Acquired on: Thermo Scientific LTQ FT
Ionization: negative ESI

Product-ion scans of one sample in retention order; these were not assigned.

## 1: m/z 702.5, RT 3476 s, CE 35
peak_mz: 255.2 256.2 267.2 268.2 452.3 599.3 635.1 642.7 654.8 656.7 679.0
Relative intensity: 38 4 100 12 16 8 3 3 5 6 4

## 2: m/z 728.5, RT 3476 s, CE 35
peak_mz: 267.3 268.3 281.2 282.2 478.1 479.3 524.7 626.0 659.3 660.4 661.4 667.2 668.1 680.8 681.7 708.6 709.9
Relative intensity: 100 18 45 6 20 6 4 5 80 24 4 7 20 12 5 4 21

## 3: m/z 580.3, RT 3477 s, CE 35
peak_mz: 270.9 309.0 520.1 521.2 537.0
Relative intensity: 7 5 100 36 4

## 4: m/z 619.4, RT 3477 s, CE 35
peak_mz: 287.2 382.8 465.0 466.8 475.0 484.4 487.3 509.5 533.7 546.0 550.5 551.3 552.8 572.8 573.9 575.0 582.1 587.4 588.3 589.3 598.5 601.9
Relative intensity: 23 19 57 27 18 33 19 27 17 23 41 60 37 64 100 35 19 33 26 17 27 15

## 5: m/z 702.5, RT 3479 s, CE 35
peak_mz: 255.2 256.4 267.1 268.3 452.2 453.3 599.5 642.7 654.5 655.2 656.2 657.2 679.4
Relative intensity: 31 3 100 13 18 3 6 4 4 6 5 4 3

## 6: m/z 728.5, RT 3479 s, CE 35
peak_mz: 253.1 267.2 268.2 281.2 282.2 460.4 464.2 478.3 565.3 592.1 592.9 625.5 659.2 660.3 661.4 667.2 668.3 669.1 681.8 683.0 709.9
Relative intensity: 3 100 8 42 9 4 4 15 4 6 6 4 57 33 11 7 8 4 10 4 21

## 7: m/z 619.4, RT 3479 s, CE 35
peak_mz: 311.9 355.5 430.8 443.7 465.0 466.9 481.9 482.7 483.8 492.2 506.1 550.7 551.8 571.6 572.3 573.1 573.8 588.2 596.0 599.4 600.3 602.1
Relative intensity: 13 14 23 13 13 13 19 16 55 15 14 63 41 31 25 79 100 19 12 56 36 14

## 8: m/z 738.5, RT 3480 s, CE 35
peak_mz: 279.2 280.2 476.1 477.0 669.2 691.0 692.3 693.0 721.2
Relative intensity: 100 6 13 4 5 15 5 6 3

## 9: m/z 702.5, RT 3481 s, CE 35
peak_mz: 255.2 256.2 267.2 268.3 452.2 599.4 655.0 656.7 678.3
Relative intensity: 38 5 100 15 16 10 8 4 6

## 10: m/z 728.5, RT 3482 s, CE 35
peak_mz: 253.1 267.1 268.2 281.3 282.3 478.2 575.7 591.7 592.5 593.2 659.2 660.3 661.4 667.1 668.1 681.2 682.1 683.0 709.2 710.0
Relative intensity: 4 100 16 53 10 14 4 7 7 3 90 35 9 10 15 6 7 4 13 23

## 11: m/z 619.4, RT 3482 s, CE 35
peak_mz: 249.9 327.0 350.0 363.3 366.0 383.7 397.4 430.0 465.0 483.8 499.3 535.9 549.9 551.4 558.5 561.0 572.5 573.8 574.5 585.3 600.0 601.2
Relative intensity: 7 15 10 9 7 7 8 7 6 18 13 12 15 100 9 14 20 43 13 11 14 17

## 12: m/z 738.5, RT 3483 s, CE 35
peak_mz: 279.3 280.2 476.3 654.8 669.1 670.2 690.9 691.7 693.0 719.1 719.9
Relative intensity: 100 17 14 3 9 5 9 6 4 4 3

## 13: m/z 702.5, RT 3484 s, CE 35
peak_mz: 255.2 256.4 267.2 268.2 452.1 460.6 599.3 642.6 654.9 655.9 657.4
Relative intensity: 35 4 100 18 19 4 10 5 5 5 4

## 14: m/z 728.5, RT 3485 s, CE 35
peak_mz: 234.1 267.2 268.2 281.2 282.2 478.0 524.6 591.4 592.4 593.3 651.1 659.1 660.2 661.1 667.3 668.2 680.6 681.4 682.5 685.2 709.4 710.0
Relative intensity: 4 100 9 42 10 14 3 4 5 3 4 82 28 11 4 11 12 5 3 5 8 27

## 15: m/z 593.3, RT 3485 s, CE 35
peak_mz: 207.0 208.0 223.0 241.1 277.1 304.1 305.0 315.0 316.0 355.2 449.8 450.8 452.0 452.9 523.8 524.8 526.0 526.8 533.9 546.8 548.0 575.2
Relative intensity: 51 15 35 82 34 68 23 100 23 15 18 46 16 13 30 76 16 23 71 12 27 20

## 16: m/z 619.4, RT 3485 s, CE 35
peak_mz: 375.0 426.6 430.2 447.3 448.1 464.5 473.2 474.1 502.6 551.1 551.8 555.9 557.4 559.4 571.2 572.6 573.7 574.7 575.4 585.8 588.2 599.3
Relative intensity: 9 9 17 12 14 15 11 10 12 77 37 9 20 14 9 37 100 27 11 13 19 9

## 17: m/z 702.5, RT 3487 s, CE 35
peak_mz: 255.2 256.1 267.2 268.3 452.1 464.2 599.4 642.8 654.8 655.7 656.9
Relative intensity: 28 4 100 15 16 4 9 5 8 5 3

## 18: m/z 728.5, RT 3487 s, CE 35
peak_mz: 234.0 267.2 268.3 281.2 282.3 464.3 478.3 479.1 590.6 592.2 593.2 658.6 659.3 660.3 661.3 667.1 668.2 681.1 682.0 706.8 709.2 710.1
Relative intensity: 3 100 13 44 5 6 19 8 3 6 4 8 54 37 9 10 18 8 5 3 5 17

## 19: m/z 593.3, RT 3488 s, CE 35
peak_mz: 207.1 222.9 240.9 277.2 304.0 304.9 315.1 316.1 333.0 355.1 450.9 451.9 523.8 524.9 526.8 532.9 533.9 535.2 545.5 546.4 548.1 575.2
Relative intensity: 46 32 65 16 39 20 100 13 25 19 46 9 18 50 11 18 38 18 10 12 13 15

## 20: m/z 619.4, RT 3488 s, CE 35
peak_mz: 284.2 289.4 352.9 441.3 462.9 471.3 484.1 497.0 519.6 531.9 538.5 550.8 552.0 572.7 573.7 576.8 587.4 588.5 591.1 599.1 600.2 602.3
Relative intensity: 9 10 11 12 12 9 17 14 9 16 15 100 54 15 48 24 49 10 11 14 23 13

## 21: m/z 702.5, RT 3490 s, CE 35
peak_mz: 255.3 256.3 267.2 268.3 452.3 464.1 599.4 642.8 655.3
Relative intensity: 30 6 100 10 13 4 4 6 5

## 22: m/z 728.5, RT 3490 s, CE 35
peak_mz: 267.2 268.3 281.3 282.4 446.1 478.3 591.7 592.6 626.9 642.7 659.2 660.2 661.3 667.3 668.1 669.0 671.0 680.1 680.9 681.9 709.3 710.0
Relative intensity: 100 13 44 9 5 13 6 4 4 5 82 35 6 10 14 3 3 4 11 6 6 33

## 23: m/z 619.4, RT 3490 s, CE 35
peak_mz: 276.8 306.7 331.9 356.2 398.8 458.9 483.0 484.2 496.7 525.2 549.5 550.9 552.0 552.7 572.7 573.9 574.8 576.2 596.6 599.4 600.2 601.3
Relative intensity: 19 32 19 13 14 23 40 32 15 17 23 84 37 18 51 100 30 27 32 42 39 40

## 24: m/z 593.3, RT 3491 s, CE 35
peak_mz: 206.9 208.2 223.0 241.1 277.3 304.2 305.2 306.1 315.0 393.2 449.5 450.8 451.8 509.1 523.5 524.6 525.7 527.0 534.1 535.3 545.0 546.0
Relative intensity: 50 14 31 61 32 42 33 15 100 12 20 77 23 17 13 68 15 43 35 25 22 18

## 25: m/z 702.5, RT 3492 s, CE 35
peak_mz: 255.2 267.2 268.2 452.2 599.4 654.6 655.3
Relative intensity: 36 100 10 15 6 4 4

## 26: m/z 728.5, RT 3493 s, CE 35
peak_mz: 234.0 267.2 268.3 281.1 282.2 464.2 478.2 590.8 591.9 592.8 658.6 659.3 660.3 661.3 667.3 668.1 671.1 680.9 681.7 682.7 710.0 710.9
Relative intensity: 3 100 16 47 5 3 22 3 3 4 7 70 22 6 6 7 4 6 8 6 25 3

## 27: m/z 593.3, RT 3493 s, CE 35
peak_mz: 206.9 223.0 241.0 304.1 305.2 306.2 315.1 316.1 355.2 450.2 450.9 509.0 523.7 524.9 526.0 526.7 534.0 545.3 546.0 546.9 548.0 575.3
Relative intensity: 60 27 64 63 16 14 100 24 13 25 56 32 21 97 15 32 50 22 16 11 15 20

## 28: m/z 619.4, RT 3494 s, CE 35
peak_mz: 287.4 352.6 383.3 392.8 423.5 447.1 463.0 464.4 477.1 482.7 534.4 549.9 551.1 552.1 552.8 559.3 571.7 573.0 573.8 575.1 600.0 600.9
Relative intensity: 22 21 31 30 28 26 28 48 26 29 23 58 76 59 25 23 30 90 100 25 28 25

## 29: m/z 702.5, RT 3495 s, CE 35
peak_mz: 255.2 256.3 267.2 268.2 452.2 453.3 461.0 464.1 599.5 634.0 642.6 655.1 656.1
Relative intensity: 28 8 100 15 11 5 3 3 9 4 6 5 3

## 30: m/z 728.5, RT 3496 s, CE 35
peak_mz: 267.3 268.2 281.3 282.5 446.7 464.0 478.2 592.1 659.2 660.3 661.4 667.0 668.0 681.0 681.7 683.1 695.6 709.9
Relative intensity: 100 13 55 5 6 4 21 10 67 41 13 5 11 3 6 4 4 22
